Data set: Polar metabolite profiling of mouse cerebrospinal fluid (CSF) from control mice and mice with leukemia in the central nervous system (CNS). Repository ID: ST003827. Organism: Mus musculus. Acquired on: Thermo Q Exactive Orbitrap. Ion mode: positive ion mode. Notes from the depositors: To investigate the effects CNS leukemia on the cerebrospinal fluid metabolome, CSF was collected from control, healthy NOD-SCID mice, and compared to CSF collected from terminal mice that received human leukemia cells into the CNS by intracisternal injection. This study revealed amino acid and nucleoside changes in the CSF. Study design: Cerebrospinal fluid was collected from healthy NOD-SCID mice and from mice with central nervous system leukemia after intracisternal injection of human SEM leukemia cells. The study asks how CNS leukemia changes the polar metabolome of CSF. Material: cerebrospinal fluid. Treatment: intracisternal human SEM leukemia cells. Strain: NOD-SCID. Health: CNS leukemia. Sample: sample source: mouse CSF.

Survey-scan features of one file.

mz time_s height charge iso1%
338.097 518 6.1e5 - -
343.113 518 6.0e5 - -
316.113 518 5.6e5 - -
366.102 518 4.6e5 - -
351.139 518 4.5e5 - -
307.113 518 4.2e5 - -
388.086 518 4.2e5 - -
420.113 518 3.6e5 - -
257.065 519 2.2e6 - -
334.112 519 1.9e6 - -
147.076 519 1.8e6 - -
333.080 519 1.5e6 - -
363.091 519 1.4e6 - -
319.076 519 1.4e6 - -
207.097 519 1.3e6 - -
239.066 519 1.2e6 - -
306.081 519 1.1e6 - -
346.124 519 1.1e6 - -
188.055 519 9.9e5 - -
246.060 519 9.7e5 - -
165.066 519 9.5e5 - -
85.028 519 9.4e5 - -
270.108 519 8.9e5 - -
304.065 519 7.9e5 - -
329.097 519 7.8e5 - -
394.133 519 7.5e5 - -
305.086 519 6.8e5 - -
344.097 519 6.6e5 - -
406.133 519 6.0e5 - -
127.086 519 5.7e5 - -
357.081 519 4.6e5 - -
279.685 519 4.5e5 - -
376.123 519 4.1e5 - -
246.108 519 3.7e5 - -
122.060 519 3.4e5 - -
304.113 521 2.5e6 - -
407.081 521 1.4e6 - -
131.118 521 1.4e6 - -
324.128 521 1.2e6 - -
114.091 521 1.1e6 - -
318.081 521 1.1e6 - -
179.081 521 8.0e5 - -
204.050 521 7.9e5 - -
185.044 521 7.2e5 - -
328.113 521 7.1e5 - -
349.075 521 7.0e5 - -
105.074 521 6.2e5 - -
340.123 521 6.1e5 - -
405.113 521 5.7e5 - -
333.092 521 5.5e5 - -
110.023 521 5.5e5 - -
113.023 521 5.2e5 - -
323.107 521 4.8e5 - -
121.076 521 4.7e5 - -
514.139 521 4.5e5 - -
291.081 521 4.5e5 - -
100.039 521 4.3e5 - -
241.118 521 4.0e5 - -
402.102 521 4.0e5 - -
372.091 521 3.8e5 - -
214.090 522 1.7e6 - -
174.039 522 1.3e6 - -
281.105 522 4.3e5 - -
218.102 522 3.7e5 - -
314.085 524 9.6e5 - -
352.086 524 9.2e5 - -
342.119 524 7.2e5 - -
279.090 524 5.4e5 - -
228.086 524 5.0e5 - -
254.086 524 4.3e5 - -
387.102 524 4.2e5 - -
283.121 524 3.8e5 - -
286.139 526 1.5e6 - -
352.103 526 9.8e5 - -
136.060 526 7.7e5 - -
244.092 526 6.5e5 - -
149.023 526 6.3e5 - -
452.139 526 5.0e5 - -
276.118 526 4.8e5 - -
148.087 526 4.1e5 - -
206.066 527 1.3e6 - -
501.155 527 9.8e5 - -
129.018 527 8.2e5 - -
192.065 527 7.7e5 - -
197.044 527 5.1e5 - -
371.060 527 5.0e5 - -
263.095 527 4.6e5 - -
132.085 529 2.5e6 - -
349.123 529 1.7e6 - -
72.055 529 1.5e6 - -
269.112 529 1.1e6 - -
198.097 529 9.4e5 - -
157.074 529 9.3e5 - -
326.107 529 8.8e5 - -
122.070 529 8.4e5 - -
113.034 529 8.2e5 - -
347.058 529 7.2e5 - -
292.113 529 6.5e5 - -
208.108 529 5.7e5 - -
329.133 529 4.4e5 - -
107.065 530 2.5e6 - -
501.053 530 2.4e6 - -
135.096 530 2.1e6 - -
218.113 530 1.9e6 - -
78.067 530 1.9e6 - -
336.052 530 1.8e6 - -
342.043 530 1.3e6 - -
317.097 530 1.3e6 - -
87.055 530 1.2e6 - -
442.059 530 1.1e6 - -
391.052 530 1.0e6 - -
285.046 530 9.9e5 - -
177.043 530 9.9e5 - -
721.053 530 9.7e5 - -
287.075 530 9.2e5 - -
176.055 530 9.1e5 - -
495.061 530 8.8e5 - -
110.060 530 6.7e5 - -
348.068 530 6.3e5 - -
177.066 530 5.2e5 - -
484.165 530 4.8e5 - -
173.044 530 4.6e5 - -
343.163 532 2.0e6 - -
288.070 532 1.6e6 - -
179.040 532 1.5e6 - -
707.073 532 1.5e6 - -
87.079 532 1.4e6 - -
393.050 532 9.9e5 - -
450.046 532 9.8e5 - -
552.058 532 9.7e5 - -
283.049 532 8.9e5 - -
151.086 532 8.5e5 - -
572.230 532 7.5e5 - -
267.090 532 5.5e5 - -
307.065 532 4.6e5 - -
154.097 534 2.3e6 - -
132.086 534 1.9e6 - -
181.097 534 1.9e6 - -
164.091 534 1.4e6 - -
132.088 534 1.2e6 - -
182.044 534 8.8e5 - -
124.039 534 8.2e5 - -
191.081 534 8.1e5 - -
211.107 534 5.1e5 - -
186.106 534 4.4e5 - -
116.034 534 4.0e5 - -
263.145 535 2.0e6 - -
132.090 535 1.5e6 - -
251.123 535 1.4e6 - -
209.092 535 9.9e5 - -
146.980 537 2.0e6 - -
139.086 537 1.2e6 - -
312.118 537 5.3e5 - -
289.054 537 4.8e5 - -
112.087 537 3.9e5 - -
314.107 537 3.4e5 - -
387.090 538 8.4e5 - -
233.065 538 5.0e5 - -
356.097 538 4.9e5 - -
233.092 538 4.2e5 - -
359.059 538 3.6e5 - -
345.055 540 1.7e6 - -
118.050 540 1.2e6 - -
538.058 540 1.2e6 - -
100.039 540 7.3e5 - -
323.107 540 6.5e5 - -
230.026 540 5.7e5 - -
367.037 540 4.6e5 - -
342.081 540 3.5e5 - -
415.084 540 3.1e5 - -
384.092 540 3.0e5 - -
430.108 542 2.3e6 - -
264.071 542 1.5e6 - -
261.057 542 1.5e6 - -
363.069 542 1.3e6 - -
365.118 542 1.1e6 - -
186.087 542 8.2e5 - -
189.037 542 8.0e5 - -
309.128 542 7.9e5 - -
355.071 542 7.5e5 - -
403.097 542 7.3e5 - -
131.082 542 6.4e5 - -
357.118 542 5.9e5 - -
276.090 542 4.9e5 - -
372.092 542 4.9e5 - -
305.067 542 4.9e5 - -
119.081 542 4.4e5 - -
279.118 542 3.8e5 - -
242.065 543 2.4e6 - -
166.071 543 2.4e6 - -
322.112 543 2.0e6 - -
235.092 543 1.6e6 - -
200.055 543 1.5e6 - -
350.107 543 1.5e6 - -
372.129 543 1.2e6 - -
205.082 543 1.0e6 - -
345.091 543 8.6e5 - -
440.139 543 8.3e5 - -
321.128 543 8.3e5 - -
319.063 543 8.3e5 - -
403.084 543 8.1e5 - -
275.075 543 7.4e5 - -
292.113 543 6.7e5 - -
229.129 543 6.5e5 - -
193.090 543 6.0e5 - -
203.052 543 5.9e5 - -
136.060 543 5.5e5 - -
341.097 543 5.5e5 - -
119.045 543 5.5e5 - -
221.084 543 5.0e5 - -
405.113 543 5.0e5 - -
438.123 543 4.8e5 - -
316.113 543 4.7e5 - -
376.087 543 4.3e5 - -
269.076 543 4.3e5 - -
307.113 543 4.3e5 - -
188.103 543 4.1e5 - -
373.123 543 4.1e5 - -
127.058 543 4.1e5 - -
367.134 543 4.0e5 - -
357.092 543 3.8e5 - -
234.060 543 3.7e5 - -
284.097 543 3.6e5 - -
420.112 543 3.5e5 - -
354.102 543 3.0e5 - -
218.102 543 2.6e5 - -
377.085 545 1.3e6 - -
258.060 545 9.3e5 - -
265.085 545 8.7e5 - -
410.129 545 8.3e5 - -
293.086 545 7.0e5 - -
282.081 545 6.8e5 - -
156.085 545 6.5e5 - -
286.053 545 6.5e5 - -
267.118 545 5.4e5 - -
323.094 545 5.3e5 - -
315.069 545 5.1e5 - -
226.092 545 4.9e5 - -
299.086 545 4.7e5 - -
303.118 545 4.5e5 - -
463.105 545 4.4e5 - -
143.034 545 4.4e5 - -
371.134 545 4.2e5 - -
117.018 545 3.7e5 - -
172.116 545 3.1e5 - -
363.102 545 3.0e5 - -
259.092 546 1.6e6 - -
247.128 546 1.4e6 - -
391.101 546 7.1e5 - -
316.063 546 6.4e5 - -
318.117 546 4.9e5 - -
285.107 546 4.5e5 - -
373.074 546 4.4e5 - -
295.084 546 4.0e5 - -
262.102 546 3.9e5 - -
304.149 548 1.6e6 - -
255.097 548 1.4e6 - -
330.081 548 1.4e6 - -
257.065 548 1.3e6 - -
386.145 548 7.1e5 - -
251.102 548 6.8e5 - -
239.102 548 6.0e5 - -
458.149 548 4.1e5 - -
208.060 548 3.6e5 - -
83.049 548 3.4e5 - -
97.028 548 3.0e5 - -
305.086 548 2.8e5 - -
284.076 549 2.0e6 - -
189.123 549 1.6e6 - -
177.087 549 1.2e6 - -
146.092 549 1.1e6 - -
126.074 549 4.1e5 - -
358.071 549 3.5e5 - -
111.044 551 2.0e6 - -
329.133 551 1.1e6 - -
266.065 551 5.0e5 - -
430.144 551 4.6e5 - -
165.051 551 4.2e5 - -
147.056 551 3.6e5 - -
345.078 553 1.2e6 - -
147.067 553 9.7e5 - -
367.149 553 7.9e5 - -
130.059 553 5.5e5 - -
145.170 553 5.0e5 - -
252.086 553 3.6e5 - -
80.049 553 3.6e5 - -
162.055 553 2.4e5 - -
107.060 554 9.1e5 - -
135.055 554 6.1e5 - -
293.145 554 4.3e5 - -
225.123 554 3.9e5 - -
187.107 554 2.6e5 - -
250.117 554 2.5e5 - -
214.099 554 2.2e5 - -
130.054 556 2.0e6 - -
161.128 556 1.2e6 - -
147.030 556 9.8e5 - -
348.069 556 8.6e5 - -
108.044 556 5.6e5 - -
139.018 556 4.3e5 - -
147.088 556 3.9e5 - -
170.100 556 3.8e5 - -
112.095 556 3.6e5 - -
91.697 556 1.8e5 - -
377.070 557 2.0e6 1 22
131.047 557 1.8e6 - -
169.058 557 1.4e6 - -
177.123 557 1.1e6 - -
128.070 557 1.0e6 - -
127.086 557 6.4e5 - -
233.113 557 6.0e5 - -
121.076 557 4.7e5 - -
270.096 557 4.6e5 - -
125.107 557 3.5e5 - -
127.021 557 2.6e5 - -
227.102 559 2.0e6 1 11
201.050 559 1.8e6 - -
147.069 559 1.7e6 - -
219.061 559 1.4e6 - -
147.123 559 1.3e6 - -
130.010 559 1.1e6 - -
147.086 559 9.6e5 - -
130.058 559 9.1e5 - -
304.113 559 9.0e5 - -
230.113 559 5.7e5 - -
450.182 559 4.8e5 - -
180.113 559 3.7e5 - -
206.092 559 3.7e5 - -
243.061 559 3.2e5 - -
288.118 559 2.9e5 - -
193.061 559 2.8e5 - -
551.237 559 2.2e5 - -
250.111 561 1.6e6 - -
167.048 561 9.9e5 - -
207.076 561 4.7e5 - -
183.040 561 4.1e5 - -
143.048 561 3.3e5 - -
349.170 561 2.7e5 - -
100.087 561 2.7e5 - -
282.060 561 2.6e5 - -
344.075 562 4.1e5 - -
208.108 562 3.2e5 - -
342.138 564 2.3e6 - -
170.044 564 1.2e6 - -
148.004 564 4.7e5 - -
298.091 564 4.4e5 - -
117.138 564 4.3e5 - -
311.050 564 3.1e5 - -
396.149 564 2.8e5 - -
133.060 565 1.8e6 - -
245.065 565 4.4e5 - -
444.112 567 3.5e5 - -
152.070 567 2.6e5 - -
186.123 567 2.5e5 - -
363.091 569 2.2e6 1 15
127.039 569 1.1e6 - -
189.087 569 7.7e5 - -
237.107 569 6.2e5 - -
408.149 569 4.7e5 - -
319.149 569 3.6e5 - -
156.149 569 3.0e5 - -
442.097 569 3.0e5 - -
96.044 570 1.4e6 - -
342.102 570 1.2e6 - -
191.102 570 9.3e5 - -
145.049 570 8.2e5 - -
219.133 570 5.7e5 - -
223.092 570 5.7e5 - -
162.069 570 5.5e5 - -
199.071 570 4.2e5 - -
228.050 570 3.8e5 - -
190.097 570 3.2e5 - -
163.073 570 2.8e5 - -
169.061 570 2.8e5 - -
299.123 570 2.7e5 - -
97.028 570 2.6e5 - -
458.149 570 2.5e5 - -
136.087 570 2.3e5 - -
291.081 572 8.5e5 - -
285.069 572 5.5e5 - -
320.108 572 3.9e5 - -
204.134 572 3.3e5 - -
331.065 572 2.9e5 - -
209.055 572 2.7e5 - -
122.060 572 2.5e5 - -
163.050 572 2.2e5 - -
393.102 573 1.4e6 - -
236.123 573 1.0e6 - -
370.144 573 8.6e5 - -
215.066 573 8.5e5 - -
115.039 573 7.2e5 - -
248.123 573 5.6e5 - -
162.083 573 5.6e5 - -
140.070 573 4.9e5 - -
302.050 573 4.5e5 - -
197.055 573 3.1e5 - -
302.097 573 2.9e5 - -
113.034 573 2.8e5 - -
112.087 573 2.5e5 - -
316.102 575 8.4e5 - -
